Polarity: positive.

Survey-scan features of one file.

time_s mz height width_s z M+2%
677 143.042 5.1e0 4 - -
678 143.964 4.1e1 8 - -
678 113.015 2.4e1 5 - -
678 115.969 1.7e1 7 - -
679 157.043 6.3e0 4 - -
680 114.013 1.4e1 3 - -
680 149.950 1.1e1 4 - -
681 182.979 3.8e1 7 - -
681 115.959 1.2e1 7 - -
682 128.954 2.7e1 4 - -
682 188.961 7.4e0 4 - -
682 151.961 4.1e0 4 - -
682 102.086 4.1e0 4 - -
682 110.016 6.8e1 6 - -
682 145.978 8.6e0 7 - -
683 113.025 1.4e1 3 - -
683 176.969 6.1e0 4 - -
683 367.352 3.0e0 4 - -
683 186.966 7.6e1 5 - -
684 128.969 1.1e1 3 - -
684 117.972 4.1e0 6 - -
684 112.510 1.5e1 3 - -
684 130.005 8.5e0 3 - -
685 223.992 2.4e1 6 - -
686 102.030 1.3e1 5 - -
686 149.949 1.2e1 6 - -
686 143.962 4.0e1 4 - -
686 110.516 1.3e1 5 - -
687 158.005 2.2e1 4 - -
687 171.991 1.4e1 4 - -
689 100.507 3.5e1 4 - -
689 142.986 1.2e1 5 - -
689 172.004 1.1e1 7 - -
689 102.517 4.9e0 3 - -
690 110.019 7.3e1 37 - -
690 236.940 1.5e1 3 - -
690 156.956 9.7e0 5 - -
690 223.999 2.7e1 3 - -
692 158.016 2.5e1 5 - -
692 143.962 4.2e1 3 - -
693 101.508 7.1e0 5 - -
693 111.962 1.0e1 6 - -
693 188.980 8.1e0 2 - -
693 102.101 4.1e0 3 - -
694 478.295 4.1e1 7 - -
694 102.031 1.6e1 6 - -
695 112.519 3.7e1 9 - -
695 115.965 1.5e1 7 - -
695 178.989 5.2e0 4 - -
696 125.983 8.6e0 6 - -
696 101.015 6.1e0 5 - -
696 155.975 9.1e0 3 - -
696 137.061 5.1e0 7 - -
697 110.521 1.6e1 4 - -
698 141.963 7.2e1 11 - -
698 113.963 3.1e1 8 - -
698 185.981 4.1e0 3 - -
699 186.969 8.2e1 8 - -
700 139.990 3.5e1 9 - -
700 142.988 1.5e1 4 - -
701 110.022 6.9e1 4 - -
701 113.014 2.5e1 14 - -
701 172.982 1.9e1 7 - -
702 143.962 3.3e1 4 - -
702 139.022 1.3e1 3 - -
702 538.309 6.1e0 4 - -
703 128.954 2.3e1 10 - -
703 142.962 1.0e1 5 - -
703 126.967 9.1e0 8 - -
703 112.960 8.8e0 4 - -
704 111.520 4.9e1 7 - -
705 158.004 2.1e1 5 - -
705 101.520 5.9e0 4 - -
706 141.957 5.3e1 5 - -
706 102.027 8.0e0 4 - -
708 169.977 1.1e1 4 - -
708 140.013 1.3e1 5 - -
709 110.525 1.5e1 5 - -
709 270.903 6.2e0 4 - -
710 143.961 4.3e1 8 - -
710 100.509 4.0e1 4 - -
710 102.512 1.1e1 4 - -
710 572.437 8.5e0 4 - -
712 157.039 1.1e1 3 - -
712 147.975 7.1e0 4 - -
712 722.212 3.0e0 4 - -
713 128.951 1.6e1 5 - -
714 186.971 8.9e1 5 - -
714 366.362 1.5e1 4 - -
714 126.971 1.1e1 5 - -
714 130.969 3.0e1 4 - -
715 153.979 2.4e1 5 - -
715 366.320 2.0e1 3 - -
715 146.969 6.1e0 4 - -
715 152.989 4.9e0 4 - -
716 357.259 8.8e1 5 - -
716 454.285 2.6e1 3 - -
716 142.996 1.2e1 5 - -
717 394.314 4.1e0 6 - -
718 149.956 1.8e1 4 - -
718 102.506 8.1e0 3 - -
718 124.954 6.4e0 8 - -
718 143.965 5.4e1 3 - -
718 306.902 9.2e0 5 - -
718 144.986 9.0e0 4 - -
719 101.068 2.3e1 6 - -
719 100.024 6.6e0 5 - -
719 303.872 6.1e0 6 - -
719 119.012 6.1e0 3 - -
719 533.367 2.0e1 5 - -
720 184.987 9.1e1 23 - -
720 224.997 1.2e1 5 - -
720 440.337 5.1e0 4 - -
720 112.773 4.1e0 5 - -
721 110.018 5.9e1 7 - -
723 112.515 3.4e1 4 - -
723 172.004 8.1e0 6 - -
723 290.877 5.1e0 5 - -
723 100.510 5.3e1 18 - -
723 129.033 6.3e0 5 - -
724 153.980 2.0e1 5 - -
724 114.972 6.1e0 4 - -
725 110.519 1.5e1 4 - -
726 143.957 3.5e1 7 - -
726 115.965 1.5e1 4 - -
726 102.515 7.7e0 4 - -
726 114.013 1.0e1 8 - -
726 111.763 6.1e0 3 - -
727 182.973 8.3e1 8 - -
727 109.521 6.1e0 4 - -
728 111.523 5.5e1 29 - -
728 446.355 1.7e1 3 - -
728 126.977 1.7e1 6 - -
728 137.970 1.6e1 4 - -
728 533.341 1.5e1 4 - -
728 103.514 5.1e0 4 - -
728 139.989 4.3e1 3 - -
728 327.238 2.0e1 4 - -
728 179.000 1.7e1 4 - -
728 176.963 7.2e0 5 - -
728 108.018 7.1e0 3 - -
728 109.027 4.1e0 5 - -
729 496.340 6.0e1 7 - -
729 108.961 6.2e0 5 - -
729 154.975 5.2e1 5 - -
729 102.505 1.3e1 2 - -
730 165.980 2.6e1 7 - -
730 112.518 2.7e1 7 - -
730 484.393 8.1e0 4 - -
730 306.872 7.1e0 4 - -
731 141.963 8.0e1 11 - -
731 128.959 2.0e1 4 - -
731 153.992 1.4e1 5 - -
731 141.002 2.4e1 9 - -
731 100.012 1.7e1 5 - -
731 199.989 5.9e0 3 - -
732 223.999 6.6e1 6 - -
732 174.968 7.1e0 3 - -
732 110.021 7.1e1 21 - -
732 314.229 1.2e1 3 - -
732 188.985 8.7e0 3 - -
733 357.267 9.3e1 4 - -
733 401.294 8.7e1 4 - -
733 142.994 1.7e1 4 - -
733 155.977 1.2e1 6 - -
733 490.336 8.3e0 3 - -
733 112.110 6.1e0 5 - -
734 241.888 3.2e1 6 - -
734 130.970 2.7e1 5 - -
734 110.524 1.2e1 7 - -
734 283.218 1.0e1 2 - -
734 101.512 1.0e1 4 - -
734 119.052 4.1e0 11 - -
734 102.511 1.2e1 4 - -
735 101.074 2.0e1 4 - -
736 101.069 2.1e1 3 - -
736 128.964 1.7e1 5 - -
736 149.951 1.2e1 3 - -
736 115.971 1.1e1 4 - -
736 101.013 9.1e0 7 - -
738 113.966 3.1e1 4 - -
738 114.016 9.7e0 4 - -
738 191.003 5.1e0 4 - -
739 100.009 1.9e1 3 - -
739 140.998 3.3e1 4 - -
739 102.086 6.2e0 4 - -
740 102.512 1.1e1 3 - -
740 171.994 7.6e0 5 - -
740 137.963 1.1e1 8 - -
740 125.961 9.9e0 4 - -
741 142.980 2.3e1 4 - -
741 137.057 3.0e0 7 - -
742 158.963 8.1e1 6 - -
742 139.990 4.6e1 6 - -
742 156.965 1.1e1 3 - -
742 101.506 9.1e0 9 - -
742 285.911 4.6e0 4 - -
742 115.967 1.2e1 4 - -
743 282.919 1.6e1 4 - -
743 131.524 6.1e0 4 - -
743 113.969 3.1e1 5 - -
743 125.971 2.2e1 10 - -
744 153.944 1.5e1 5 - -
744 108.961 7.1e0 4 - -
745 165.985 2.9e1 4 - -
745 140.951 2.4e1 7 - -
746 241.885 2.6e1 4 - -
746 113.963 2.5e1 6 - -
746 102.091 6.1e0 4 - -
746 129.044 9.1e0 5 - -
747 108.025 8.4e0 4 - -
747 100.014 1.4e1 5 - -
747 115.970 1.3e1 4 - -
747 231.945 4.1e0 5 - -
748 102.512 8.8e0 6 - -
749 119.012 9.1e0 5 - -
749 112.966 7.1e0 6 - -
749 314.935 5.1e0 5 - -
750 113.018 3.5e1 7 - -
750 128.952 2.2e1 3 - -
750 146.977 6.1e0 6 - -
750 101.027 5.1e0 4 - -
750 130.973 2.2e1 5 - -
750 187.978 8.2e0 4 - -
750 110.509 6.1e0 4 - -
750 112.729 5.1e0 7 - -
751 126.979 1.7e1 4 - -
751 144.984 1.6e1 5 - -
751 564.527 4.1e0 3 - -
751 415.279 6.1e0 3 - -
752 201.020 9.1e0 6 - -
753 143.968 5.2e1 3 - -
753 101.074 3.2e1 7 - -
753 113.963 3.0e1 5 - -
753 313.907 1.3e1 4 - -
753 155.966 1.2e1 5 - -
753 278.890 7.1e0 5 - -
753 127.966 6.1e0 4 - -
754 284.927 2.0e1 4 - -
754 100.021 1.5e1 4 - -
754 112.320 3.0e0 4 - -
755 108.024 2.2e1 4 - -
755 179.007 1.0e1 6 - -
755 604.575 6.1e0 4 - -
756 110.021 6.7e1 18 - -
756 588.566 5.1e0 5 - -
756 145.963 2.5e1 5 - -
757 241.907 1.7e1 4 - -
757 130.967 1.8e1 7 - -
758 112.525 3.1e1 5 - -
758 115.970 1.8e1 4 - -
758 200.988 7.1e0 4 - -
758 173.014 5.1e0 6 - -
758 119.011 9.1e0 6 - -
758 149.938 7.0e0 6 - -
759 223.991 8.8e1 13 - -
759 154.976 6.3e1 6 - -
759 112.520 3.8e1 5 - -
759 155.966 1.0e1 4 - -
759 101.071 3.2e1 4 - -
759 128.956 1.9e1 6 - -
759 100.012 1.5e1 5 - -
761 100.511 5.1e1 22 - -
761 140.997 3.3e1 6 - -
761 125.969 1.7e1 7 - -
761 117.973 4.1e0 5 - -
761 143.964 5.5e1 3 - -
761 113.019 3.5e1 8 - -
761 111.667 3.1e0 3 - -
763 128.949 8.1e0 4 - -
763 193.007 6.1e0 6 - -
764 473.394 1.7e1 4 - -
764 284.911 1.3e1 5 - -
764 109.021 7.7e0 4 - -
764 186.970 8.2e1 4 - -
764 429.325 3.9e1 4 - -
765 139.989 4.5e1 3 - -
765 180.979 1.5e1 4 - -
765 578.523 5.1e0 3 - -
765 195.994 3.2e1 5 - -
765 115.967 1.6e1 5 - -
765 149.954 1.4e1 4 - -
765 110.516 1.1e1 4 - -
766 154.975 7.5e1 5 - -
766 110.018 6.8e1 4 - -
767 158.965 8.9e1 8 - -
767 108.023 2.0e1 8 - -
768 113.015 3.3e1 4 - -
768 111.730 5.1e0 5 - -
768 172.989 1.9e1 5 - -
769 100.015 1.4e1 6 - -
769 102.029 1.2e1 5 - -
769 413.257 5.1e0 4 - -
769 142.953 6.1e0 8 - -
770 151.982 1.6e1 5 - -
770 119.011 7.1e0 3 - -
770 141.962 8.6e1 3 - -
770 102.506 5.1e0 4 - -
772 113.016 4.3e1 6 - -
773 186.977 8.2e1 16 - -
774 195.995 4.5e1 9 - -
774 125.966 2.2e1 5 - -
774 151.977 1.0e1 3 - -
774 473.323 1.6e1 5 - -
775 143.963 5.5e1 9 - -
775 140.960 3.5e1 4 - -
775 100.010 1.8e1 8 - -
775 112.523 3.9e1 5 - -
776 113.020 4.4e1 4 - -
776 124.963 1.1e1 5 - -
776 354.925 9.3e0 4 - -
777 144.981 2.1e1 4 - -
778 128.953 1.6e1 7 - -
779 225.015 9.0e0 3 - -
781 110.021 7.3e1 14 - -
781 154.972 7.0e1 3 - -
781 138.969 8.1e0 3 - -
781 109.022 7.1e0 4 - -
781 363.342 7.1e0 4 - -
781 241.889 3.1e1 5 - -
781 115.978 1.1e1 6 - -
782 100.510 6.3e1 52 - -
782 139.990 5.2e1 6 - -
782 187.981 1.5e1 3 - -
783 112.519 4.6e1 4 - -
784 112.514 3.1e1 4 - -
784 224.984 2.1e1 6 - -
784 141.961 6.5e1 6 - -
784 284.908 2.2e1 4 - -
784 144.983 2.0e1 6 - -
784 101.043 9.4e0 6 - -
784 576.580 8.1e0 4 - -
784 172.961 7.9e0 5 - -
785 156.986 1.7e1 4 - -
785 100.011 1.5e1 6 - -
785 151.970 1.1e1 5 - -
785 125.971 1.7e1 4 - -
786 130.969 1.0e1 3 - -
786 112.521 3.8e1 3 - -
786 165.983 3.7e1 3 - -
786 531.416 2.9e1 7 - -
787 124.972 9.1e0 3 - -
787 158.963 6.3e1 7 - -
788 183.958 1.3e1 4 - -
788 188.988 1.1e1 6 - -
788 178.993 1.5e1 4 - -
789 154.975 7.3e1 6 - -
789 101.009 1.0e1 5 - -
789 130.975 1.1e1 3 - -
790 186.977 8.1e1 4 - -
792 196.993 1.0e1 6 - -
792 313.902 1.9e1 4 - -
792 119.017 1.0e1 5 - -
793 113.961 2.2e1 3 - -
793 156.984 1.4e1 3 - -
794 102.030 1.2e1 3 - -
794 594.587 7.1e0 6 - -
795 112.520 4.4e1 13 - -
795 112.976 8.1e0 3 - -
795 158.967 6.2e1 7 - -
795 195.998 3.5e1 4 - -
795 172.976 9.9e0 5 - -
796 155.978 1.3e1 5 - -
796 153.953 1.2e1 4 - -
796 254.918 1.2e1 3 - -
797 165.986 3.3e1 4 - -
797 648.587 4.1e0 3 - -
798 110.021 6.1e1 9 - -
798 101.009 1.3e1 4 - -
798 101.069 2.8e1 9 - -
798 140.952 2.4e1 5 - -
798 142.998 1.5e1 10 - -
798 115.966 1.2e1 3 - -
798 159.963 1.0e1 7 - -
800 487.356 1.7e1 5 - -
800 186.982 9.1e1 13 - -
800 111.519 6.1e1 5 - -
801 100.015 1.7e1 3 - -
801 178.991 1.3e1 4 - -
801 101.504 9.5e0 7 - -
802 385.294 1.0e1 7 - -
803 156.978 1.6e1 4 - -
803 188.996 1.0e1 6 - -
803 113.959 1.9e1 5 - -
803 512.589 6.1e0 3 - -
804 113.018 4.9e1 28 - -
804 101.014 1.1e1 3 - -
804 510.506 6.1e0 5 - -
804 141.964 8.1e1 26 - -
804 101.509 1.7e1 8 - -
804 146.984 8.1e0 5 - -
805 183.975 2.2e1 5 - -
805 100.012 1.6e1 3 - -
805 186.007 1.3e1 3 - -
805 614.606 4.2e0 6 - -
806 110.019 6.2e1 14 - -
806 137.970 2.0e1 6 - -
806 138.975 1.3e1 6 - -
806 143.961 6.4e1 7 - -
806 144.983 2.1e1 6 - -
